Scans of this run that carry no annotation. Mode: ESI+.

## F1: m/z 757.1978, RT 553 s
525.3486	999
447.2962	771
117.0895	668
409.2700	650
81.0321	633
99.0796	604
305.8690	512
244.1653	501
325.2199	444
344.9053	437
267.1719	430
389.2448	409
583.3892	402
342.2283	388
467.3158	370
226.9528	366
247.8337	366
737.4974	348
612.9211	341
679.4620	302
186.1282	295
438.2842	291
496.8264	288
438.7848	284
248.1655	274
261.7051	274
458.2984	274
322.2151	252

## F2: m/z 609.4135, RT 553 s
609.4143	999
590.3990	70
590.0721	55
158.9599	29
200.9537	23
270.9760	18
273.1822	17
590.7332	17
117.0880	17
186.1230	17
599.3260	17
101.0977	16
325.2077	15
505.3244	15
244.1652	14
566.6387	13
247.1559	12
295.2068	12
546.8401	12
568.8618	12

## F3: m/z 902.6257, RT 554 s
902.6255	999
874.1079	118
873.6010	116
226.9520	66
587.5535	49
900.6432	45
874.6179	41
899.6108	38
900.1443	33
737.4934	23
898.9404	22
158.9643	21
875.0910	17
900.8218	16
795.5433	15
430.9101	14
563.3754	14
233.1758	14
899.2722	13
81.0329	12
679.5047	12
900.2775	12
215.1434	12
505.3342	12
898.5807	12
815.5441	11
853.5879	11
564.3733	11

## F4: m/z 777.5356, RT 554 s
777.5328	999
226.9547	92
775.5557	71
756.5009	65
157.1228	45
773.8720	45
545.4126	41
773.5179	40
472.9086	39
698.5019	39
775.4930	36
176.1463	35
402.8225	31
775.0641	31
353.2486	30
774.5248	30
748.1540	27
486.9653	27
494.3130	27
257.9668	26
268.9705	26
775.1054	26
111.1141	25
208.7990	25
641.9265	25
319.1911	24
769.8148	24
774.8575	24

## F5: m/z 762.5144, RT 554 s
762.5084	999
496.3270	158
505.3432	139
325.2198	129
389.2501	128
438.7894	115
739.5095	114
158.9645	102
226.9478	102
563.3813	96
759.6422	96
157.1218	94
737.5008	92
554.3771	89
430.9154	86
525.3453	86
621.4186	77
302.7058	74
438.2880	74
740.0024	74
409.2625	71
760.5377	71

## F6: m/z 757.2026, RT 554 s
438.2868	999
380.2480	734
612.4138	704
525.3500	634
496.3332	620
737.5072	620
99.0791	571
267.1804	512
754.5142	505
409.2633	502
313.1977	494
447.2967	487
583.8959	402
505.3339	391
679.4652	387
244.1691	369
325.2201	365
583.3953	361
226.9515	350
429.2800	339
363.9119	335
438.7892	328
448.3015	328
524.3427	325
739.5380	321
117.0879	313
554.3776	302
439.2920	299

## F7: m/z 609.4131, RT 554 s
609.4133	999
590.0623	26
336.9270	22
158.9642	14
590.3966	13
215.1522	12
157.1185	12
273.1857	12
228.8266	10
505.3318	9
590.7368	9
362.9299	9
200.9576	9
81.0314	9
233.1727	8
272.1724	8
404.9103	8
607.4252	8
306.2099	8
287.1845	8

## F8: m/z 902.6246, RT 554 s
902.6248	999
226.9485	72
873.6065	68
900.6416	41
874.1078	27
900.1407	27
899.6205	25
158.9629	19
898.9459	16
87.0432	16
853.5851	14
621.4227	13
874.5965	13
737.5027	11
505.3293	11
815.0568	11
900.7260	11
587.5532	9
117.0906	9
331.2218	9
900.3580	9
563.3736	9
871.0609	9
880.2924	9
899.9086	8
362.9258	8
447.2926	8
498.9071	8

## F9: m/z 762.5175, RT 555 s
762.5150	999
157.1223	123
505.3335	115
738.5114	101
409.2681	98
737.5068	97
760.0338	79
99.0795	78
554.3672	73
325.2160	72
226.9519	71
438.7921	69
525.3547	68
739.5123	65
380.2448	61
101.0965	59
760.5242	58
564.4039	57
621.4083	55
554.8837	53
563.3820	53
305.8685	53
329.1870	52
497.3366	52
364.2433	51

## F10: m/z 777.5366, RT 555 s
777.5352	999
773.8657	65
775.0622	63
774.1855	61
775.5569	58
216.9256	56
773.5280	55
226.9513	54
337.1047	37
200.9467	31
733.4946	26
775.1204	26
775.3220	26
158.9621	26
215.1503	25
756.5159	23
725.4135	22
774.9619	22
117.0904	20
576.7599	20
546.0572	19
725.4880	18
758.0294	18
774.5787	18
244.1416	17
344.2342	17
488.3268	17
737.5239	17

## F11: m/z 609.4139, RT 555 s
609.4139	999
267.1767	20
215.1408	16
505.3344	15
117.0914	13
563.3802	13
226.9535	13
286.8608	12
447.2933	12
186.1233	11
389.2532	11
175.1376	10
487.3201	10
81.0315	10
590.3828	9
438.2968	9
244.1661	8
306.2066	8
247.8249	8
248.1671	8
331.7272	8
590.0649	8
371.2309	7
606.3947	7

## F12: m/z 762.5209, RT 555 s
762.5186	999
447.2910	98
157.1191	82
739.5044	81
525.3647	71
99.0800	71
226.9535	65
496.3286	59
760.5435	56
117.0919	54
487.3253	53
661.4423	52
760.0422	52
641.4432	49
505.3351	49
438.2906	47
737.4889	47
740.0092	45
175.1344	43

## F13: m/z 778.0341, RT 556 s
778.0389	999
775.5577	77
757.0192	70
472.9128	58
774.5128	45
447.2935	43
627.6673	42
742.0114	42
226.9540	39
235.1663	39
90.9849	38
540.8813	38
583.4036	38
157.1245	37
337.1049	33
754.2819	33
679.4612	32
459.5574	31
409.1689	30
756.5010	30
409.2669	28
721.4891	28
233.0790	27
720.2540	26
736.9700	26
754.1989	26
776.4506	26
197.1086	26

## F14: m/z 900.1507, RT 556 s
900.1561	999
226.9478	532
737.5040	408
621.4229	332
563.3810	290
679.4559	244
99.0801	210
447.2987	202
117.0905	196
842.2591	187
895.5880	179
362.9227	172
795.5410	172
891.8093	164
587.5521	162
622.4170	151
841.5944	149
897.1092	149
738.5128	137
505.3288	130
892.1313	122
503.3139	120
677.4318	120
853.5701	120
506.3453	118
794.5195	111
814.5463	109
294.9391	107

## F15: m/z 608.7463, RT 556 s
608.7414	999
247.8266	131
505.3347	79
81.0311	76
496.3232	72
175.1331	67
186.1217	65
267.1791	62
409.2672	61
244.1660	56
233.1783	54
215.1459	53
563.3737	53
286.8649	51
200.9512	47
389.2466	43
273.1884	42
248.1633	41
607.0942	41
554.3681	40

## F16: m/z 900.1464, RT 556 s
900.1501	999
226.9524	419
621.4152	385
679.4609	355
563.3778	271
447.2891	261
117.0908	234
389.2561	217
505.3369	208
737.5099	206
503.3220	196
853.5830	194
622.4194	189
99.0813	187
445.2847	175
795.5370	175
854.5866	173
430.9141	156
619.4016	137
896.6013	137
898.2900	132
898.0905	130
587.5531	126
216.9201	118

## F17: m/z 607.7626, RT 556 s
389.2505	999
186.1244	778
273.1773	476
175.1336	442
247.8314	421
117.0919	404
496.3355	404
267.1846	395
248.1640	361
99.0809	357
306.2093	357
605.3937	357
336.9323	353
228.8117	336
371.2422	336

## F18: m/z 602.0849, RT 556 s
226.9532	999
599.7330	757
599.3979	662
600.0708	592
409.2628	535
495.3138	369
117.0889	328
158.9639	315
267.1779	312
244.1642	299
600.4135	296
273.1866	293
505.3432	261
365.1342	245
233.1763	235
389.2573	235
247.8321	213
430.9174	213
467.3187	210
351.2023	200
388.2429	200
186.1305	185
294.9389	172
362.9257	162
248.1701	159
331.2167	153
215.1467	150
525.3488	146

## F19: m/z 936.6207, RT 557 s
902.6243	999
903.1277	891
903.6262	401
904.1327	245
226.9487	238
901.6108	214
902.1219	184
904.6353	74
184.8886	68
362.9265	58
902.5504	58
903.5591	47

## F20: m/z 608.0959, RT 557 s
186.1253	999
247.8315	784
409.2656	753
608.0870	657
447.2940	622
99.0803	603
563.3723	599
306.2070	592
267.1735	580
389.2487	503
505.3277	484
157.1216	461
331.2141	446
605.4297	430
273.1853	411
313.1968	411
448.2966	411
229.1561	407
215.1408	396
244.1703	380

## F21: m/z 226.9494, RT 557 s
90.9759	999
158.9649	399
184.2108	55
91.9791	45

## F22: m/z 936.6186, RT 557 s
902.6248	999
903.1295	918
903.6275	553
904.1336	191
901.6196	121
904.6351	113
902.1212	100
226.9518	72
936.6191	62

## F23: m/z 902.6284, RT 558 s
902.6284	999
900.6494	45
900.1531	43
679.4587	8
872.5779	7
389.2514	7
226.9496	7
737.5097	6
795.5463	6
563.3800	6
621.4149	6
899.6458	6
505.3371	6
873.0801	5

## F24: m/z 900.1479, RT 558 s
900.1530	999
621.4259	312
679.4634	306
505.3350	262
563.3771	260
226.9516	255
737.4994	252
447.2906	212
795.5558	187
680.4616	156
622.4191	148
117.0931	143
389.2457	142
445.2774	126
271.1570	122
895.8035	122
175.1291	119
233.1743	114
619.4000	108
566.8939	105
735.4877	102
796.5603	100
738.4993	97
854.5884	96
255.1562	95
498.9087	94
387.2378	90
853.5793	90

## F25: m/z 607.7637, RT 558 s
247.8262	999
389.2510	719
447.2930	714
215.1442	526
267.1756	483
248.1633	457
563.3751	419
244.1661	406
99.0790	390
186.1236	362
117.0913	360
505.3358	331
487.3292	329
448.2979	326
607.7702	324
409.2625	306
467.8150	303
81.0306	288
305.8710	288
331.2144	259
325.2233	257

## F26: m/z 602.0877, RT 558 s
599.7349	999
599.4051	742
600.0697	640
247.8308	617
226.9521	596
409.2670	466
186.1234	394
228.8173	351
81.0311	287
117.0893	283
267.1763	233
99.0802	214
600.3997	212
273.1866	201
302.2056	190
244.1650	174
447.2941	171
157.1210	168
389.2495	168
215.1457	164
157.1066	154
313.2016	149
331.2079	148
351.2213	136
467.3146	136
90.9761	129
409.7690	129
175.1313	126

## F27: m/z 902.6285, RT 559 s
902.6281	999
900.1520	43
900.6532	39
872.5793	8
679.4583	7
873.0788	7
447.2943	6
505.3390	6
899.6368	6
563.3810	5
621.4243	5

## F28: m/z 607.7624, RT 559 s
267.1754	999
447.2913	986
505.3373	860
117.0901	633
302.2067	609
389.2520	604
186.1254	591
244.1653	559
81.0313	494
305.8720	476
247.8275	455
175.1308	413
306.2073	390
313.1970	379
351.2223	377
273.1839	366
371.2383	366
445.2793	366
563.3791	366
387.2365	348
248.1642	337
603.4057	322

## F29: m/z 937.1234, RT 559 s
902.6270	999
903.1303	904
903.6325	438
904.1366	237
901.6234	81
902.1222	72
226.9526	59
904.6263	45
937.1127	41

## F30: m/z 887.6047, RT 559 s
887.6037	999
865.1010	101
864.6037	83
679.4585	71
737.5113	65
302.2091	63
226.9553	62
244.1632	62
563.3837	54
885.1302	54
273.1859	53
117.0895	49
175.1338	49
621.4238	46
99.0798	44
885.6145	42
447.2848	40
853.5910	35
331.2255	33
215.1492	32
564.3737	32
796.5555	31
87.0425	30
505.3335	29
389.2581	28
233.1742	27
186.1238	26
360.2528	25

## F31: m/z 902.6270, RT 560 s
902.6271	999
900.6540	38
900.1511	35
872.5806	8
679.4592	8
563.3757	8
737.5009	8
899.6331	6
873.0799	6
621.4232	5

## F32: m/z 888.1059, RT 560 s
888.1077	999
886.5934	138
864.5945	109
885.1251	92
885.6345	88
865.1010	73
679.4585	71
621.4185	70
563.3759	67
117.0901	65
795.5441	64
226.9532	63
737.4994	61
505.3345	60
157.1208	57
273.1895	55
853.5869	54
447.2929	54
302.2098	45
865.6073	45
389.2552	43
175.1324	39
215.1485	38
101.0975	37
738.5019	37
302.7127	35
99.0816	33
291.2211	31

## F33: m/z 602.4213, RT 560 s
599.3963	999
599.7338	759
600.0674	437
389.2531	319
447.2937	314
81.0315	293
380.2459	278
247.8291	252
175.1329	239
467.3123	231
438.2851	213
505.3299	203
117.0923	197
228.8180	186
267.1768	183
226.9497	182
600.4092	177
215.1438	175
371.2355	169
186.1270	168
525.3453	163
273.1847	161
99.0794	155
409.2620	151
305.8668	144
90.9765	130
429.2824	128
233.1764	124

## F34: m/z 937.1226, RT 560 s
902.6246	999
903.1283	871
903.6268	579
904.1304	174
226.9504	95
904.6407	65
901.6174	57
902.1168	42

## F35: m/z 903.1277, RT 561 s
903.1287	999
901.6207	65
900.1512	38
900.6522	36
901.1537	24
872.5822	8
563.3801	7
679.4658	7
795.5468	5
621.4219	5
737.5048	5

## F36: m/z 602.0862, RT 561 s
599.4003	999
599.7322	745
117.0898	290
267.1752	270
247.8299	268
226.9498	264
600.0713	261
447.2936	229
81.0311	221
467.3080	207
600.4033	179
158.9651	161
380.2459	156
228.8131	140
389.2529	140
175.1337	133
186.1257	132
99.0813	125
351.2269	123
273.1821	119
409.2736	115
467.8151	108
438.2910	92
215.1450	90
496.8312	88
244.1660	87
554.3807	86
313.1936	85

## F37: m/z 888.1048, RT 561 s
888.1059	999
864.6008	86
865.1008	86
886.5911	84
563.3820	65
885.6227	64
621.4256	59
244.1663	59
505.3334	51
679.4645	51
737.5038	48
302.2071	47
865.5910	45
389.2497	45
853.5857	43
215.1442	42
175.1310	39
447.2936	39
273.1854	38
186.1244	36
117.0885	35
795.5409	34
331.2157	32
99.0801	31
159.1362	31
226.9517	31
302.7093	30
313.1994	29

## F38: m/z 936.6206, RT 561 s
903.1257	999
902.6277	930
903.6285	613
904.1305	227
904.6285	88
226.9531	80

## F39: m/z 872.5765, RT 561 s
872.5790	999
870.5976	118
870.0956	70
849.5739	69
850.0723	52
226.9494	32
850.5793	28
566.8900	21
826.5739	18
821.0480	16
870.4854	15
498.9021	14
869.5654	13
764.1912	12
184.8900	11
787.0208	11
851.0785	11
820.5497	10
430.9139	9
99.0829	9
158.9594	8
241.1075	8
706.4530	8
870.0218	8
515.3140	8
634.8828	8
87.0465	8
313.1922	8

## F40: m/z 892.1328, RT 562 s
888.1006	999
888.6025	878
889.1068	457
887.6051	354
889.6054	156
273.1884	156
865.1046	148
621.4207	129
679.4583	128
447.2983	126
737.4987	124
389.2558	118
101.0953	117
302.2093	117
175.1317	115
244.1660	111
853.5903	110
99.0798	93
117.0895	91
331.2257	90
233.1725	87
157.1219	84
563.3824	81
505.3351	77
226.9531	73
448.3012	69
795.5413	63
738.5102	57

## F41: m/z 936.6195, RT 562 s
902.6252	999
903.1275	921
903.6314	584
904.1285	231
226.9498	85
904.6281	77
902.1155	56
901.6241	43

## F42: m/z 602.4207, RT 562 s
599.3958	999
599.7315	894
247.8295	572
600.0660	548
226.9510	481
267.1736	372
117.0901	369
438.2850	307
81.0300	298
244.1639	280
248.1604	279
273.1816	276
447.2906	274
409.2671	271
186.1239	263
175.1325	230
505.3322	229
302.2111	210
600.4073	199
438.7923	177
563.3723	170
286.8594	159
467.8099	158
228.8148	152
215.1429	135
410.2690	132
496.3325	131
362.9221	127

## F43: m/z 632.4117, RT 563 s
609.7496	999
609.4137	825
610.0781	531
226.9507	266
610.4223	167
629.0935	164
629.4310	152
158.9640	113
362.9268	110
628.7628	101
90.9760	92
430.9153	68
610.0316	61
610.7487	61
629.7589	61
632.4038	43

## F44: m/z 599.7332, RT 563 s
599.7297	999
226.9500	972
247.8323	369
117.0910	362
302.2061	279
186.1211	276
362.9247	270
380.2498	257
267.1763	244
409.2644	230
90.9760	213
158.9621	212
175.1336	203
467.3102	200
351.2299	198
438.2875	187
286.8556	177
313.1927	158
447.2964	155
87.0452	152
81.0302	142
563.3857	135
438.2364	132
390.2582	128
215.1404	125
273.1784	123
409.7675	122
306.2079	119

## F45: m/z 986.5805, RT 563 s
902.6219	999
903.1251	994
903.6296	718
904.1287	197
902.1180	98
226.9535	84
904.6366	81
982.1289	76
983.1505	76
982.6550	76
902.5383	64
902.7614	48

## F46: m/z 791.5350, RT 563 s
791.5360	999
764.8659	789
765.1986	450
226.9520	180
764.5341	180
765.5299	139
789.5605	111
488.8658	92
788.5428	80
789.0624	78
764.1954	74
769.0278	68
768.5323	58
352.8130	57
764.7418	52
158.9630	47
765.8848	47
235.1731	46
787.5404	46
775.5285	43
788.8532	42
216.9260	41
320.8544	41
773.8550	38
788.9612	38
789.4855	38
447.8940	37
556.7783	35

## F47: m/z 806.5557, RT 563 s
806.5614	999
226.9521	392
783.5399	193
783.8729	171
764.5468	155
764.2036	137
764.8675	133
804.5897	102
783.1947	89
804.5093	88
158.9630	82
430.9055	80
765.2087	74
216.9220	70
803.5632	70
265.9619	69
362.9247	65
784.2119	61
381.0587	58
782.8801	56
284.8158	53
252.8727	52
394.8856	52
533.1196	52
629.1053	50
802.1964	48
803.4421	48
234.8723	47

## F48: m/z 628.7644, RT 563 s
609.4156	999
628.7646	925
609.7477	627
226.9520	245
610.0827	203
610.4170	115
90.9776	95
158.9615	68
306.2108	64
302.2081	59
625.9145	52
607.2130	50
604.1326	48
267.1850	47
184.8903	43
467.3236	43
286.8551	41

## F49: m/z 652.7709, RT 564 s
337.1061	999
652.7745	672
338.1106	342
628.7605	271
226.9526	236
609.4158	163
629.1121	159
649.4567	142
628.0632	105
621.4223	101
243.9395	92
609.7250	84
90.9756	82
175.1300	82
184.8901	82
379.9160	82
445.8274	80
604.4134	77
649.4198	75
245.9562	71
617.7794	69
256.2138	67
629.4152	64
633.4259	64
587.5547	62
216.9178	60
320.8669	56
483.2867	56

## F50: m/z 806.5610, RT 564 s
806.5607	999
226.9517	307
783.5367	112
362.9275	105
498.9006	89
764.8596	68
784.2202	67
764.5123	58
783.1890	55
431.9173	54
430.9128	53
229.1105	51
158.9636	43
782.8503	39
336.9249	38
802.5439	38
765.1960	38
783.8548	38
804.0925	38
228.9554	34
765.4536	33
803.5847	33
737.4981	31
799.3845	30
791.5129	29
234.8755	28
573.8430	26
115.0764	26

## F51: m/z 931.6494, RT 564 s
931.6479	999
902.6239	948
903.1271	652
903.6395	383
226.9522	198
904.1318	133
929.1733	110
87.0458	84
901.5983	82
902.1257	66
216.9199	51
158.9641	48
929.6482	47
879.0927	45
362.9296	39
430.9066	39
352.8909	38
626.8552	38

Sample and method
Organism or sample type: Homo sapiens
Mass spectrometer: maXis
Material: feces
Data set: Danone fermentation study
Tags: fecal, fermentation, fermented foods
